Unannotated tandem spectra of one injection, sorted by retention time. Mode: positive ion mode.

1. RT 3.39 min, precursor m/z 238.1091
major (33-100%): 206.0794
moderate (8-33%): 219.0654 / 191.9978 / 118.0222
minor (0-8%): 207.0770 / 125.0895 / 217.9557 / 191.0571 / 178.1754 / 149.1468 / 215.8970 / 192.8339 / 161.0843 / 155.0218 / 211.0877 / 195.1205 / 221.1915 / 214.8033 / 208.9704 / 197.0544 / 137.1527 / 194.0834 / 208.1358

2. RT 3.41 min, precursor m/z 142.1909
major (33-100%): 124.0811
moderate (8-33%): 110.0527 / 118.9569
minor (0-8%): 125.1430

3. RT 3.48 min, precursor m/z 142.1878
major (33-100%): 113.1158
moderate (8-33%): 114.9899
minor (0-8%): 101.0723

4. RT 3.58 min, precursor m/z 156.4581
major (33-100%): 124.0051 / 139.0219 / 142.0526
moderate (8-33%): 110.0512 / 128.9583 / 115.1112

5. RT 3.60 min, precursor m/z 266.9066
major (33-100%): 246.9731 / 189.0070 / 205.0414 / 143.0559 / 249.0534
moderate (8-33%): 248.0240 / 221.1163 / 206.0336 / 205.1694 / 190.0154
minor (0-8%): 115.0765 / 231.0584 / 247.2631 / 254.9326 / 143.9433 / 235.0706 / 133.0795 / 229.0565 / 219.0092 / 250.9933 / 121.0532 / 137.0937 / 204.1519 / 136.0649 / 219.8971 / 206.9591 / 237.0437 / 249.9650

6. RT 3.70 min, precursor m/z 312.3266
major (33-100%): 177.0191 / 145.0611 / 188.0467
moderate (8-33%): 146.0939
minor (0-8%): 189.0220 / 178.0792 / 294.9817 / 293.1120 / 275.0846 / 209.1476 / 206.0089 / 294.0345 / 180.1781 / 263.1447 / 249.0566 / 294.6794 / 246.1466

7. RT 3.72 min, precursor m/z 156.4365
major (33-100%): 124.1161 / 106.9190 / 124.9711
moderate (8-33%): 137.0531

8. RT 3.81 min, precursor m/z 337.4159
major (33-100%): 205.0888 / 267.0532 / 189.0547 / 143.0817
moderate (8-33%): 249.0605 / 231.0532 / 206.0901 / 268.0402 / 221.0808 / 190.0453
minor (0-8%): 115.0689 / 319.0386 / 250.0646 / 144.0342 / 232.0520 / 266.2029 / 320.1310 / 203.1067

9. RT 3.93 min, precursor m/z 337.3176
major (33-100%): 205.0868 / 267.0507 / 189.0282
moderate (8-33%): 143.0727 / 231.0750 / 249.0482 / 206.0899 / 268.0693 / 221.0887 / 190.0505
minor (0-8%): 250.0547 / 115.0937 / 203.1097 / 232.0498 / 319.1115 / 222.0967 / 144.0176

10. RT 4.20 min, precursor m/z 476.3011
major (33-100%): 459.2273
moderate (8-33%): 460.1945 / 457.0058 / 458.1479 / 413.0349 / 458.5252 / 414.7656 / 400.2426
minor (0-8%): 253.9364 / 457.2014 / 417.2156 / 447.9292 / 458.6877 / 337.0718 / 432.0734 / 422.1783 / 433.2405 / 454.8480 / 467.3648 / 445.0266 / 401.8708 / 325.9909 / 246.0773 / 393.0252 / 441.8716 / 437.1468 / 388.0100 / 434.2314

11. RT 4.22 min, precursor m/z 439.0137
major (33-100%): 411.2144 / 421.1896 / 240.0826
moderate (8-33%): 257.1295 / 412.2483 / 169.0782 / 422.2076 / 271.1267
minor (0-8%): 368.1467 / 394.2338 / 297.1615 / 396.2264 / 241.1072 / 419.1283 / 393.1905 / 258.1185 / 350.2561 / 243.1853 / 141.0628 / 437.1937 / 349.1273 / 323.1248 / 403.1589 / 342.1096

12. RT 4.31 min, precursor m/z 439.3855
major (33-100%): 411.2143 / 421.2213
moderate (8-33%): 240.1062 / 257.1375 / 412.2138 / 169.1008 / 422.1995 / 271.1523
minor (0-8%): 393.2326 / 350.2046 / 368.1547 / 394.1539 / 413.2284 / 241.0577 / 423.1080 / 370.2784 / 396.1592 / 141.1089 / 243.1716 / 297.1124 / 258.1054 / 349.0812 / 403.1591 / 155.1356 / 351.1608 / 137.1335

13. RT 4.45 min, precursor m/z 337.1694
major (33-100%): 205.0989 / 267.0417 / 189.0211 / 249.0447
moderate (8-33%): 143.0587 / 231.0371 / 221.1046 / 206.0927 / 268.0660
minor (0-8%): 319.0754 / 190.0423 / 250.0801 / 203.0691 / 317.9827 / 115.1007 / 193.0943 / 291.1296

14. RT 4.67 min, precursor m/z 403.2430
major (33-100%): 385.0074
moderate (8-33%): 358.1179 / 371.0436 / 316.0280 / 386.0294 / 384.1365 / 387.0846 / 339.0557 / 357.0266 / 386.2149 / 319.0139 / 367.0165
minor (0-8%): 328.0318 / 256.0839 / 311.0018 / 329.0255 / 246.9743 / 359.1008 / 368.0148 / 274.0196 / 295.0235 / 372.0471 / 342.0978 / 327.0201 / 261.9789 / 300.9933 / 374.8681 / 341.0003

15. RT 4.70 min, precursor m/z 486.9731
major (33-100%): 460.1684 / 469.0852 / 470.1078 / 468.0350 / 471.1752 / 467.1057 / 442.2202 / 441.0090 / 443.2242 / 424.0307
moderate (8-33%): 439.0645 / 467.8076 / 438.1637 / 458.0448 / 384.0546 / 274.0126 / 445.8362 / 439.9972 / 367.1404 / 452.1609 / 449.9593 / 432.1160 / 355.1810 / 232.0448 / 360.2093 / 344.1470 / 400.0585 / 363.9597

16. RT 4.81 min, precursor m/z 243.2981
major (33-100%): 172.1265 / 216.0428 / 186.0972 / 200.0502
moderate (8-33%): 168.0174 / 228.9933 / 125.0218 / 219.0529 / 185.1468 / 151.1465 / 188.0298 / 214.1176 / 212.0530 / 224.9011 / 201.0105 / 215.1085
minor (0-8%): 218.0525 / 224.0531 / 225.0697 / 191.0525 / 183.0527 / 169.9603 / 174.1783 / 217.0586 / 191.9281 / 105.0701 / 213.8338 / 209.1459

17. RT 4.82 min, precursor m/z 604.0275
major (33-100%): 361.9481 / 363.9359
moderate (8-33%): 587.0477 / 362.9790 / 325.0026 / 543.0806 / 585.9706
minor (0-8%): 556.0135 / 561.1317 / 541.1135 / 585.0150 / 542.0828 / 573.0171 / 574.0526 / 539.9648 / 361.1198 / 584.1512 / 364.2606 / 417.7421 / 574.9764 / 586.2178 / 565.3780 / 548.0474 / 566.9612 / 333.9271 / 541.8430 / 595.7849 / 249.9761

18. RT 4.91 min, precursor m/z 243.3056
major (33-100%): 168.0292 / 186.0600
moderate (8-33%): 170.0423 / 188.0971 / 187.0179
minor (0-8%): 168.9722 / 226.1316 / 215.0374 / 170.1883 / 215.9758 / 228.9904 / 223.9878 / 220.8967 / 126.1112 / 184.0988 / 202.0489 / 185.2120 / 184.8971 / 201.0476 / 159.1035 / 225.1295 / 172.1026 / 173.0533

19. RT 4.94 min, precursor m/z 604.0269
major (33-100%): 585.1625 / 586.9135 / 572.9949 / 585.9884 / 542.1654 / 587.1359 / 555.0725 / 540.9941 / 332.9855 / 319.9685 / 424.9283
moderate (8-33%): 568.0657 / 584.8729 / 407.1836 / 586.2480 / 587.5489 / 587.9838 / 567.0924 / 469.9467 / 565.5848 / 556.8152 / 485.2225 / 546.0573 / 363.9583 / 331.0771 / 296.0892 / 295.0746 / 557.8261

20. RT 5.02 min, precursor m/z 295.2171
major (33-100%): 247.0499 / 277.1889
moderate (8-33%): 259.1582 / 248.0459 / 275.9933 / 279.0072 / 278.2180 / 201.0658 / 254.0217 / 153.0984 / 134.1468 / 187.1155 / 192.0220 / 195.0879 / 252.9985 / 275.1720 / 251.0718 / 235.0862 / 232.9313 / 241.0758 / 279.3297 / 189.9648 / 264.2113
minor (0-8%): 255.1781 / 243.2716 / 225.1157 / 205.0971 / 121.1158

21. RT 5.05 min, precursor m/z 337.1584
major (33-100%): 205.1092 / 189.0432 / 267.0443
moderate (8-33%): 143.0742 / 249.0710 / 231.0399 / 221.1142 / 206.1117
minor (0-8%): 268.0683 / 115.1281 / 203.0497 / 189.9998 / 319.1015 / 231.9949 / 318.1261 / 250.0098 / 301.0826

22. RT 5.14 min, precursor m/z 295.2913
major (33-100%): 277.1268 / 285.1079 / 276.1355 / 278.0985 / 219.0043 / 194.9910 / 232.9927 / 173.0220 / 255.0530 / 273.8058 / 234.1401 / 274.1496 / 266.0037
moderate (8-33%): 209.1436 / 266.9591 / 250.1469 / 196.1466 / 265.1645 / 166.0527 / 161.0530 / 253.9603 / 237.1730 / 273.2727 / 236.0763 / 259.1021 / 247.1433 / 282.0410 / 251.0384

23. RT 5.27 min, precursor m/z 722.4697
major (33-100%): 576.3699 / 577.3528 / 720.3782 / 414.3251 / 704.4196
moderate (8-33%): 578.3553 / 415.3504 / 705.3466
minor (0-8%): 720.5735 / 703.1564 / 398.3893 / 706.3657 / 396.3071 / 416.2733 / 687.0736 / 397.3611 / 674.8499 / 711.4022 / 380.2396 / 399.2407 / 677.1584 / 251.2139 / 643.0870 / 712.8657 / 593.4872

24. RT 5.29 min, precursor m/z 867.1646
major (33-100%): 722.4017 / 850.4496 / 723.4238
moderate (8-33%): 414.3413 / 721.3424 / 720.4123
minor (0-8%): 415.4198 / 396.2764 / 721.5686 / 378.3157 / 827.0505 / 864.4761 / 848.5307 / 398.3020 / 784.8130 / 847.2516 / 576.2687 / 594.2068

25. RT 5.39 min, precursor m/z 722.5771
major (33-100%): 576.3239 / 577.2889
moderate (8-33%): 720.3784 / 414.3273 / 578.3348 / 415.3257 / 704.4150
minor (0-8%): 396.3305 / 378.4027 / 705.3691 / 412.2709 / 714.7722 / 397.2953 / 383.2682 / 377.0846 / 378.1379 / 398.4125 / 686.0425 / 399.3678 / 691.3375 / 416.3076 / 690.1525 / 702.0598 / 379.2147 / 398.1740 / 706.2884 / 720.8299 / 655.2152

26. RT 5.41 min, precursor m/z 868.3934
major (33-100%): 866.4649 / 850.4373 / 722.4048 / 723.4000 / 378.2828 / 724.4543
moderate (8-33%): 414.3392 / 851.4410 / 379.2664 / 415.2962 / 720.3605 / 412.2668
minor (0-8%): 396.2419 / 866.8442 / 395.3647 / 394.4260 / 849.1228 / 416.4145 / 721.3751 / 702.3225 / 796.3033 / 807.4089 / 705.3212 / 482.9626 / 849.9717 / 397.3508 / 819.2333 / 850.8276

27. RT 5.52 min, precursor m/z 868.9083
major (33-100%): 850.4648 / 866.5092 / 851.4153 / 724.4266
moderate (8-33%): 380.3536 / 852.4310 / 723.4771 / 722.3602 / 416.3575 / 381.3254
minor (0-8%): 415.3391 / 378.3521 / 398.3578 / 414.2657 / 823.0457 / 849.2523 / 704.3058 / 396.3048 / 804.2605 / 412.4043 / 722.5305 / 413.2960 / 818.6788 / 831.9362 / 815.1814 / 725.6439 / 397.2334 / 805.1389

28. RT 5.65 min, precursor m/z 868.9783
major (33-100%): 707.4960 / 723.4276 / 398.3364 / 706.4208 / 399.3116 / 722.3607 / 708.4232 / 724.4266
moderate (8-33%): 400.3619

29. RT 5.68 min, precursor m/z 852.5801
major (33-100%): 706.4304 / 707.4099 / 708.4830
moderate (8-33%): 398.3187 / 399.3660
minor (0-8%): 400.4898

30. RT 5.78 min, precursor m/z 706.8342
major (33-100%): 560.3311 / 561.3159 / 398.3067
moderate (8-33%): 562.3556 / 399.2159
minor (0-8%): 380.2832 / 563.3293 / 399.4057 / 381.3154 / 561.8682 / 541.0529

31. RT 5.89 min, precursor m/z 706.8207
major (33-100%): 561.3611 / 560.3804 / 398.3761
moderate (8-33%): 399.3694 / 562.3789
minor (0-8%): 704.5223 / 381.3298 / 380.4311

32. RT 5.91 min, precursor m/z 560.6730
major (33-100%): 398.3219 / 399.2810
moderate (8-33%): 380.2761 / 367.3662 / 542.2507 / 381.3896 / 400.2720 / 543.1025 / 499.0146 / 544.0850
minor (0-8%): 516.0706 / 540.9607 / 514.8575 / 512.8074 / 523.9530 / 384.2275 / 521.1440 / 474.9348 / 416.0338 / 477.2448 / 238.1077 / 490.5847 / 525.1567 / 529.2660 / 192.2094 / 530.1579 / 169.0843 / 426.4965

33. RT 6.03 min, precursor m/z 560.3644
major (33-100%): 398.2786 / 542.1449 / 399.3133 / 543.2058
moderate (8-33%): 541.0641 / 544.1171 / 524.2366 / 380.2592 / 500.0459 / 461.9799 / 497.1777 / 346.1424 / 381.2964 / 367.3151 / 480.9185 / 523.2683 / 519.5640 / 515.9225 / 496.8940 / 498.0508 / 479.0988 / 517.1642
minor (0-8%): 454.0532 / 536.6677 / 514.2846 / 238.0881 / 449.7808 / 462.8699

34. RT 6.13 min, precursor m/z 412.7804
major (33-100%): 397.2835 / 382.2446 / 396.0873 / 267.2339 / 396.3365
moderate (8-33%): 380.0359 / 352.1671 / 206.1914 / 394.2195 / 207.0889 / 398.2810 / 158.1155 / 213.1164 / 354.1157 / 249.1686 / 193.0586 / 355.9995 / 173.1447 / 254.9909 / 190.1243 / 391.7433 / 284.1160 / 376.2342 / 177.1467 / 319.1779 / 350.1171 / 364.0665 / 395.1465

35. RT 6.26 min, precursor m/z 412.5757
major (33-100%): 382.0852 / 396.1361 / 364.0856 / 394.2239
moderate (8-33%): 393.1042 / 354.1405 / 395.0833 / 353.0843 / 362.1309 / 368.1467 / 381.0028 / 267.1797 / 380.0326
minor (0-8%): 352.1445 / 313.1053 / 371.1821 / 397.2599 / 399.0808 / 336.0616 / 365.0621 / 382.8674 / 206.1432 / 318.0580 / 321.0339 / 322.1989 / 309.1742 / 307.1167 / 207.0888

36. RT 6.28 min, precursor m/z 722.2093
major (33-100%): 720.3637 / 690.3816
moderate (8-33%): 705.4056 / 704.2795 / 704.4761 / 691.3860 / 706.3392 / 576.3154 / 703.1088 / 704.0651
minor (0-8%): 705.0427 / 676.0291 / 424.2283 / 676.9445 / 702.7775 / 204.1536 / 685.1965 / 634.2638 / 659.0844 / 669.9626 / 707.9976 / 454.1004 / 657.9697 / 613.0845 / 588.0692 / 639.8063 / 687.1497 / 216.1155

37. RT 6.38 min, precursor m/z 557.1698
major (33-100%): 524.9976 / 541.9593 / 525.9989 / 538.9979
moderate (8-33%): 542.9843 / 526.9890 / 540.0076 / 529.0439 / 543.9226 / 541.0538
minor (0-8%): 496.9990 / 498.0296 / 530.0333 / 513.0262 / 523.9758 / 528.0033 / 483.1373 / 384.9283 / 511.0062 / 531.0220 / 476.9576

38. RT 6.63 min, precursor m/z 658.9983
major (33-100%): 340.9744
moderate (8-33%): 308.9545 / 341.9811
minor (0-8%): 642.1125 / 639.9741 / 309.9927 / 497.4919

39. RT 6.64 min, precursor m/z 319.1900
major (33-100%): 286.9568
moderate (8-33%): 287.9517
minor (0-8%): 304.9870

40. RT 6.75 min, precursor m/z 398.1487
major (33-100%): 157.1423 / 396.2596 / 383.2289 / 364.1741 / 378.2493 / 380.3379 / 382.2591 / 253.1365 / 147.0976 / 327.2203 / 159.1223 / 171.1108 / 336.1191 / 381.0846 / 353.0372
moderate (8-33%): 380.0110 / 365.2401 / 142.1551 / 342.1161 / 368.2630 / 197.0609 / 169.0823 / 366.0735 / 211.1423 / 172.0872 / 237.1359 / 310.0951 / 231.9785

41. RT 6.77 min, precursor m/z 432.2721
major (33-100%): 414.2766 / 384.1175 / 402.1340
moderate (8-33%): 396.2817 / 412.2869 / 415.2773 / 413.2643 / 385.1685 / 400.1578 / 403.1249 / 216.1075 / 366.1363
minor (0-8%): 382.1418 / 214.0385 / 331.9820 / 371.1822 / 370.1217 / 397.3014 / 394.3049 / 352.1780 / 368.0491 / 248.1038 / 401.1462 / 385.9599 / 397.0771 / 364.1592 / 317.1187 / 353.1305

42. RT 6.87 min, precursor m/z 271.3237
major (33-100%): 141.9262 / 225.0207 / 227.1154 / 211.1156 / 209.0843 / 131.0467 / 240.1157 / 185.2095 / 253.0878
moderate (8-33%): 209.9895 / 197.2409 / 222.0794 / 195.1734
minor (0-8%): 222.9563 / 192.1429

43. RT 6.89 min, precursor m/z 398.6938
major (33-100%): 380.1663 / 366.1015 / 379.2633
moderate (8-33%): 337.1061 / 382.2953 / 338.1446 / 300.0108 / 381.1285 / 354.2233 / 353.0959 / 253.1494 / 342.0527 / 336.1349 / 369.0934 / 350.9461 / 367.1673 / 355.1530 / 364.9123 / 161.1869 / 365.1848 / 368.1128 / 173.0414 / 159.1016 / 370.8176 / 378.2047 / 339.0906 / 334.1287 / 147.1409

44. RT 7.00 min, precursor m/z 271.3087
major (33-100%): 253.0117 / 126.0798 / 251.0475 / 244.1180
moderate (8-33%): 161.0844 / 252.1857 / 186.1584 / 248.0218 / 139.9908 / 258.0217 / 243.1859 / 215.0216 / 144.0219 / 254.1924 / 235.1470 / 239.1782 / 209.1101 / 130.1154 / 126.9286 / 242.0293 / 255.9673 / 134.1155 / 249.9907 / 213.1153 / 253.7717

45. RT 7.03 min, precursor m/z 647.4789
major (33-100%): 603.2610 / 629.1974 / 630.1505 / 631.1824 / 628.1589 / 604.2698
moderate (8-33%): 619.3111 / 585.1945 / 557.2513 / 611.2067 / 602.1799 / 628.3762 / 638.6070 / 575.2109 / 612.2350 / 605.2832 / 501.3219 / 506.2161 / 438.2363 / 630.3069 / 484.0386 / 611.4297 / 616.9953 / 636.8947 / 637.1859 / 629.5629 / 534.1622 / 569.5994

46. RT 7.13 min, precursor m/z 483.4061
major (33-100%): 466.2453 / 214.1046
moderate (8-33%): 467.2308 / 232.1134 / 372.2119 / 465.3486
minor (0-8%): 215.0762 / 337.2214 / 355.1257 / 286.1282 / 464.1325 / 185.0462 / 270.1669 / 468.1284 / 285.0767 / 380.3631 / 216.0272 / 398.0546 / 224.1442

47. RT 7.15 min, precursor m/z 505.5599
major (33-100%): 460.2629 / 488.2882 / 377.2054 / 359.2111 / 461.2505
moderate (8-33%): 489.2094 / 378.2135 / 358.2162 / 351.0819 / 268.2449
minor (0-8%): 360.1768 / 487.2840 / 379.1977 / 334.0402 / 483.9147 / 373.0631 / 291.2884 / 306.0135 / 344.3293 / 223.0193 / 422.3514 / 238.0980 / 293.2065 / 186.0222 / 488.7323 / 486.3565 / 486.1768 / 490.1841

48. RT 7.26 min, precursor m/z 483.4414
major (33-100%): 466.2403 / 467.2870 / 214.0838 / 465.2759
moderate (8-33%): 464.1740 / 232.0634 / 200.0715 / 409.2745 / 326.0554 / 397.0069 / 475.5605
minor (0-8%): 337.2366 / 447.1723 / 448.2946 / 449.2637 / 373.3571 / 410.2459 / 350.0680 / 372.2398 / 437.1329 / 425.0602 / 446.0542 / 385.1693 / 303.0693 / 439.2415 / 386.9302 / 418.9812 / 318.0158

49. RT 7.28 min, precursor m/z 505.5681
major (33-100%): 488.2650 / 268.3380 / 460.2173 / 487.1659 / 486.2027 / 489.1986 / 377.2054
moderate (8-33%): 468.2750 / 359.2470 / 444.1720 / 469.2429 / 470.3260 / 361.2017 / 459.2779 / 476.1652 / 343.1687 / 407.0754 / 360.2320 / 313.1167 / 443.2148 / 334.1191 / 461.3083 / 325.1061 / 471.2074 / 371.0663 / 484.4805 / 452.2550 / 483.9382

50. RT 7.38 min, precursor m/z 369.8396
major (33-100%): 352.2958
moderate (8-33%): 149.0528 / 353.2951 / 177.0388 / 350.2709
minor (0-8%): 334.3503

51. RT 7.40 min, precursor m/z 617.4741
major (33-100%): 421.1864 / 322.1538 / 393.2542
moderate (8-33%): 573.0110 / 422.2141 / 323.1692 / 584.9523 / 599.1254 / 409.2610 / 601.1165 / 209.0585
minor (0-8%): 600.2918 / 574.0676 / 294.1864 / 394.3168 / 405.0743 / 456.2699 / 598.1067 / 585.9469 / 504.2002 / 531.9847 / 423.2778 / 438.4170 / 599.3741 / 394.9725 / 420.7567 / 296.2338 / 597.8565

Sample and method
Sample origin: Fungi
Acquired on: amaZon X
Preparation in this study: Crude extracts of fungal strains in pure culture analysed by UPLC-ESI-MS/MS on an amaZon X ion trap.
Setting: root endosphere isolate
Method: UPLC-ESI-MS/MS, amaZon X
Material: crude extract of pure fungal culture
Dataset: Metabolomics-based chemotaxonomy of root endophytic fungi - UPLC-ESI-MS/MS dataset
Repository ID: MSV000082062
